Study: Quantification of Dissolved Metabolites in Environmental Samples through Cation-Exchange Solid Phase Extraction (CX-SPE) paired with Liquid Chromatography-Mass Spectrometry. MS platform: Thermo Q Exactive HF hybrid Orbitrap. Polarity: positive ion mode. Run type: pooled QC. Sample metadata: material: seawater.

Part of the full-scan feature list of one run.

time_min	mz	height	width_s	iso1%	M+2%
9.82	379.592	2.5e4	32	-	-
9.82	466.991	2.2e4	46	-	-
9.82	281.150	2.0e4	12	-	-
9.82	243.134	1.8e4	12	-	-
9.82	157.134	1.8e4	14	-	-
9.84	596.218	6.6e4	17	-	-
9.84	309.058	5.4e4	11	-	-
9.84	198.149	2.4e4	13	-	-
9.85	105.045	8.6e4	13	-	-
9.85	244.080	4.4e4	16	-	-
9.85	361.604	2.7e4	15	-	-
9.85	160.108	2.4e4	36	-	-
9.85	463.135	2.0e4	10	-	-
9.85	462.144	2.0e4	26	-	-
9.85	434.039	1.8e4	8	-	-
9.87	445.667	4.2e4	28	-	-
9.87	218.139	2.8e4	27	-	-
9.88	243.085	2.9e4	13	-	-
9.88	429.700	2.0e4	23	-	-
9.88	420.121	1.7e4	18	-	-
9.90	103.956	2.1e4	54	-	-
9.90	597.220	1.8e4	16	-	-
9.92	204.087	4.4e4	16	-	-
9.92	407.112	2.7e4	19	-	-
9.92	112.062	2.6e4	27	-	-
9.92	272.152	2.0e4	36	-	-
9.92	113.060	1.9e4	56	-	-
9.92	269.035	1.6e4	4	-	-
9.93	425.177	6.2e4	25	-	-
9.93	161.038	4.1e4	11	-	-
9.93	111.017	2.5e4	8	-	-
9.93	120.056	2.3e4	10	-	-
9.93	150.092	2.0e4	24	-	-
9.93	115.095	1.8e4	46	-	-
9.93	122.060	1.8e4	16	-	-
9.93	269.992	1.8e4	5	-	-
9.93	141.103	1.7e4	5	-	-
9.93	98.985	1.6e4	8	-	-
9.95	658.248	5.0e4	16	31	-
9.95	151.062	2.9e4	13	-	-
9.95	141.066	1.8e4	8	-	-
9.95	126.055	1.8e4	23	-	-
9.96	227.564	2.4e4	29	-	-
9.98	187.144	4.6e4	23	-	-
9.98	103.040	3.0e4	12	-	-
9.98	140.107	2.0e4	36	-	-
9.98	101.116	1.8e4	8	-	-
9.99	163.110	6.1e4	10	-	-
9.99	107.050	5.3e4	44	-	-
9.99	121.029	2.5e4	61	-	-
9.99	525.106	2.4e4	16	-	-
9.99	237.076	2.2e4	60	-	-
9.99	93.035	2.0e4	44	-	-
9.99	126.086	1.9e4	18	-	-
9.99	216.067	1.8e4	7	-	-
10.01	105.045	9.4e4	11	-	-
10.01	467.148	8.8e4	51	-	-
10.01	232.062	4.3e4	72	-	-
10.01	91.095	2.6e4	65	-	-
10.01	456.156	2.4e4	13	-	-
10.01	168.077	2.3e4	13	-	-
10.01	421.583	2.1e4	20	-	-
10.01	298.177	2.0e4	81	-	-
10.01	176.140	1.9e4	10	-	-
10.01	175.108	1.8e4	45	-	-
10.01	140.034	1.7e4	5	-	-
10.01	352.260	1.7e4	8	-	-
10.03	154.050	2.5e4	8	-	-
10.03	67.030	1.9e4	21	-	-
10.03	108.045	1.9e4	14	-	-
10.03	195.113	1.6e4	17	-	-
10.03	316.189	1.6e4	15	-	-
10.04	469.705	3.8e4	31	-	-
10.04	316.015	2.3e4	7	-	-
10.04	353.208	2.1e4	98	-	-
10.04	489.129	2.0e4	23	-	-
10.04	88.022	2.0e4	24	-	-
10.06	136.047	7.0e4	9	-	-
10.06	431.014	7.0e4	131	-	-
10.06	353.936	4.0e4	54	-	-
10.06	358.163	3.8e4	63	-	-
10.06	147.115	3.0e4	9	-	-
10.06	355.935	2.3e4	16	-	-
10.06	61.042	2.1e4	39	-	-
10.06	136.076	2.0e4	47	-	-
10.06	114.055	1.7e4	10	-	-
10.07	63.027	3.9e4	10	-	-
10.07	202.180	2.0e4	8	-	-
10.07	561.210	1.8e4	53	-	-
10.07	403.234	1.7e4	39	-	-
10.07	252.138	1.7e4	26	-	-
10.07	175.098	1.7e4	7	-	-
10.07	155.082	1.6e4	22	-	-
10.09	160.133	1.1e5	12	-	-
10.09	166.975	9.5e4	177	-	-
10.09	87.045	5.7e4	13	-	-
10.09	836.149	4.4e4	16	-	-
10.09	131.118	2.2e4	26	-	-
10.09	340.042	2.1e4	24	-	-
10.09	108.081	2.0e4	45	-	-
10.09	241.082	1.9e4	16	-	-
10.09	394.234	1.9e4	23	-	-
10.09	281.150	1.6e4	19	-	-
10.10	540.231	2.2e4	40	-	-
10.10	722.511	2.2e4	44	-	-
10.10	515.988	2.1e4	12	-	-
10.10	224.100	2.0e4	33	-	-
10.10	103.095	1.9e4	12	-	-
10.10	250.942	1.8e4	9	-	-
10.12	128.057	4.0e4	12	-	-
10.12	458.025	3.0e4	75	-	-
10.12	403.594	2.5e4	19	-	-
10.12	229.199	2.1e4	32	-	-
10.12	228.007	1.9e4	16	-	-
10.12	226.211	1.9e4	8	-	-
10.12	98.985	1.9e4	29	-	-
10.12	100.040	1.6e4	14	-	-
10.14	129.066	1.2e5	23	-	-
10.14	488.178	1.0e5	12	-	-
10.14	278.093	7.1e4	12	-	-
10.14	456.028	5.9e4	101	-	-
10.14	272.134	5.2e4	12	-	-
10.14	226.108	1.9e4	16	-	-
10.15	263.112	3.1e4	9	-	-
10.15	137.108	1.8e4	26	-	-
10.15	68.050	1.7e4	8	-	-
10.17	163.087	1.7e4	6	-	-
10.18	255.108	2.6e4	8	-	-
10.18	133.063	2.4e4	14	-	-
10.18	266.173	2.0e4	14	-	-
10.18	151.050	1.9e4	59	-	-
10.20	102.067	4.1e4	5	-	-
10.20	293.064	3.5e4	12	-	-
10.20	370.963	2.7e4	58	-	-
10.20	170.093	2.6e4	19	-	-
10.20	227.139	2.2e4	64	-	-
10.20	141.066	2.0e4	17	-	-
10.20	180.109	1.9e4	17	-	-
10.20	202.180	1.6e4	16	-	-
10.20	448.692	1.6e4	13	-	-
10.21	114.067	1.7e4	23	-	-
10.21	233.915	1.6e4	28	-	-
10.23	98.097	2.1e4	50	-	-
10.23	355.935	1.9e4	13	-	-
10.25	415.212	2.2e4	22	-	-
10.25	137.071	2.1e4	35	-	-
10.25	131.163	2.0e4	48	-	-
10.25	158.118	1.8e4	18	-	-
10.25	217.107	1.7e4	6	-	-
10.26	525.106	1.7e4	25	-	-
10.28	487.080	3.8e4	11	-	-
10.28	319.055	1.6e4	14	-	-
10.29	275.992	7.6e4	10	-	-
10.31	106.053	4.3e4	9	-	-
10.31	348.134	3.6e4	10	-	-
10.31	164.030	2.2e4	8	-	-
10.31	576.193	1.6e4	7	-	-
10.33	110.080	1.9e4	17	-	-
10.33	251.223	1.6e4	17	-	-
10.34	102.056	4.6e4	16	-	-
10.36	118.069	2.4e4	116	-	-
10.36	103.095	1.8e4	8	-	-
10.36	97.085	1.6e4	8	-	-
10.37	209.043	2.1e4	18	-	-
10.37	251.991	1.9e4	36	-	-
10.39	824.150	4.1e4	18	-	-
10.39	222.097	1.9e4	7	-	-
10.39	249.035	1.8e4	9	-	-
10.41	438.141	3.6e4	13	-	-
10.41	133.064	2.4e4	23	-	-
10.41	198.149	1.9e4	27	-	-
10.42	112.062	3.3e4	17	-	-
10.42	361.603	2.3e4	22	-	-
10.42	134.081	2.1e4	8	-	-
10.44	105.045	8.6e4	13	-	-
10.44	368.037	3.0e4	14	-	-
10.44	381.074	1.8e4	11	-	-
10.44	402.017	1.6e4	23	-	-
10.46	169.986	3.4e4	12	-	-
10.46	403.595	2.1e4	18	-	-
10.46	150.092	2.0e4	89	-	-
10.46	227.176	1.9e4	27	-	-
10.46	169.097	1.8e4	11	-	-
10.46	88.022	1.8e4	9	-	-
10.50	399.347	2.3e4	43	-	-
10.50	217.108	1.7e4	11	-	-
10.50	379.592	1.7e4	6	-	-
10.50	152.071	1.7e4	19	-	-
10.50	226.108	1.6e4	14	-	-
10.52	205.069	2.1e4	16	-	-
10.52	148.004	2.0e4	11	-	-
10.52	126.055	2.0e4	22	-	-
10.52	391.175	1.9e4	10	-	-
10.52	275.278	1.9e4	33	-	-
10.54	144.066	2.5e4	15	-	-
10.55	161.092	6.9e4	15	-	-
10.55	152.029	6.0e4	13	-	-
10.55	141.955	2.3e4	10	-	-
10.55	109.102	1.6e4	32	-	-
10.57	174.011	1.0e5	12	-	-
